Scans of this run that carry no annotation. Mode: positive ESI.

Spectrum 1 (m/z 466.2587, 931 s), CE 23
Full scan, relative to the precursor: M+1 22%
[54.9710, 86]; [198.9304, 82]; [213.1427, 71]; [214.9561, 77]; [231.1455, 80]; [381.1663, 100]; [424.8087, 68]

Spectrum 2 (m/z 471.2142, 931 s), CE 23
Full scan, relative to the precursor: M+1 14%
[216.1024, 3]; [275.9211, 2]; [281.1378, 2]; [405.3237, 3]; [471.2143, 100]

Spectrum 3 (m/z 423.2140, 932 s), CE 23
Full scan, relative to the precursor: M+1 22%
[52.9526, 1]; [89.0596, 2]; [112.8607, 1]; [133.0860, 1]; [343.9616, 1]; [415.2831, 1]; [423.2139, 100]

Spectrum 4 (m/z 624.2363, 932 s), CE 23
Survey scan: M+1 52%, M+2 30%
[221.0854, 83]; [239.0953, 66]; [284.8571, 77]; [369.1222, 100]; [513.4115, 67]; [540.3209, 81]

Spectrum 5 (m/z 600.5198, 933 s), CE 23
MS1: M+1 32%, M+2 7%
[75.0560, 69]; [135.8252, 75]; [141.9458, 76]; [157.9620, 75]; [171.8292, 68]; [181.2211, 75]; [415.2545, 100]

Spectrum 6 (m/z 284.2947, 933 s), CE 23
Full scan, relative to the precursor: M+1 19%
[284.2946, 100]

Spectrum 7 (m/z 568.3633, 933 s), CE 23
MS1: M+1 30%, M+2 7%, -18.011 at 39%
[64.9317, 20]; [66.0985, 22]; [133.8295, 22]; [483.2701, 100]; [487.0078, 21]

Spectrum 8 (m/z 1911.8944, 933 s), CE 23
[158.6982, 84]; [233.1649, 82]; [250.3819, 81]; [293.0063, 79]; [600.4554, 100]; [715.6520, 79]; [816.0697, 95]

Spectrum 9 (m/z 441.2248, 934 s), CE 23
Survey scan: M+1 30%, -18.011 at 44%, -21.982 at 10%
[64.9774, 1]; [441.2246, 100]

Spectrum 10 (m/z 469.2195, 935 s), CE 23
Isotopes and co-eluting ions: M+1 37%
[141.0766, 2]; [145.1196, 3]; [251.2596, 3]; [328.2554, 3]; [469.2191, 100]

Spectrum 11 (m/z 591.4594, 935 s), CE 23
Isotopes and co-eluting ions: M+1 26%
[386.7903, 1]; [591.4588, 100]

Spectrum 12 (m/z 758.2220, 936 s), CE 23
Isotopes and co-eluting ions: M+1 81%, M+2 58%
[149.0450, 14]; [150.1062, 4]; [167.0558, 8]; [184.0737, 10]; [188.2406, 4]; [221.0844, 18]; [225.0434, 6]; [239.0953, 14]
[271.7163, 4]; [281.0513, 37]; [295.1036, 10]; [299.0619, 100]; [341.0186, 11]; [355.0697, 38]; [359.0287, 33]; [374.0751, 3]
[387.0295, 3]; [415.0365, 44]; [429.0883, 60]; [445.1216, 3]; [503.1077, 53]; [504.1119, 4]; [516.5413, 4]; [563.2695, 4]
[571.9362, 3]; [667.6412, 3]; [672.9325, 4]; [758.2235, 9]

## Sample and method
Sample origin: Homo sapiens
MS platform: Thermo Orbitrap Exploris 240
Treatment: mock infection
Material: cultured fibroblast cells
Time: 72 hours post infection
Strain: HFF-hTERT fibroblasts
This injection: sample source: Primary human fibroblast cells (HFF); chromatography: Reversed phase; Phenomenex Kinetex C18 (100 x 2.1mm,2.6um)
Study: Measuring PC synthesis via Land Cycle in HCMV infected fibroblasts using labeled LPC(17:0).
